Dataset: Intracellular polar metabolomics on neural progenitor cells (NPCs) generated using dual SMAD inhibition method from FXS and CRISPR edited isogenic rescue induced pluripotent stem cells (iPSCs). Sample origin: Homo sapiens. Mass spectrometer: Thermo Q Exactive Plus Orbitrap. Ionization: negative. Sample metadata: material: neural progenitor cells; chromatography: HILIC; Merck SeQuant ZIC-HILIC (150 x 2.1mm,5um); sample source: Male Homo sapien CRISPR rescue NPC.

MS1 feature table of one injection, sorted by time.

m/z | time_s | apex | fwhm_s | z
269.116 | 454 | 7.3e4 | 6 | -
282.111 | 454 | 7.1e4 | 4 | -
278.116 | 454 | 7.0e4 | 4 | -
258.099 | 454 | 6.5e4 | 4 | -
222.078 | 454 | 6.5e4 | 4 | -
484.880 | 455 | 2.1e5 | 20 | -
286.049 | 455 | 1.8e5 | 5 | -
320.092 | 455 | 7.1e4 | 13 | -
431.835 | 456 | 7.1e4 | 16 | -
196.064 | 457 | 3.2e5 | 17 | -
78.958 | 457 | 2.4e5 | 19 | -
379.082 | 457 | 2.1e5 | 17 | 1
388.892 | 457 | 1.8e5 | 17 | -
128.899 | 457 | 9.7e4 | 13 | -
127.938 | 457 | 7.3e4 | 11 | -
349.888 | 457 | 6.4e4 | 16 | -
290.088 | 458 | 4.8e5 | 13 | 1
326.065 | 458 | 1.4e5 | 12 | 1
126.902 | 458 | 1.0e5 | 17 | -
424.856 | 458 | 1.0e5 | 13 | -
70.945 | 458 | 1.0e5 | 7 | -
268.869 | 458 | 7.6e4 | 9 | -
155.946 | 458 | 7.1e4 | 14 | -
210.899 | 458 | 6.7e4 | 6 | -
399.144 | 458 | 6.6e4 | 14 | -
377.086 | 459 | 5.7e5 | 18 | 1
294.888 | 459 | 1.4e5 | 16 | -
268.913 | 459 | 7.6e4 | 11 | -
254.939 | 459 | 7.3e4 | 17 | -
490.802 | 459 | 7.1e4 | 11 | -
448.846 | 459 | 6.9e4 | 16 | -
103.002 | 460 | 3.2e5 | 19 | -
346.879 | 460 | 3.1e5 | 16 | 1
430.836 | 460 | 2.4e5 | 16 | -
135.030 | 460 | 2.2e5 | 6 | -
197.957 | 460 | 2.2e5 | 19 | -
293.891 | 460 | 2.0e5 | 16 | -
508.813 | 460 | 1.9e5 | 12 | -
352.858 | 460 | 1.1e5 | 16 | 1
148.890 | 460 | 1.0e5 | 7 | -
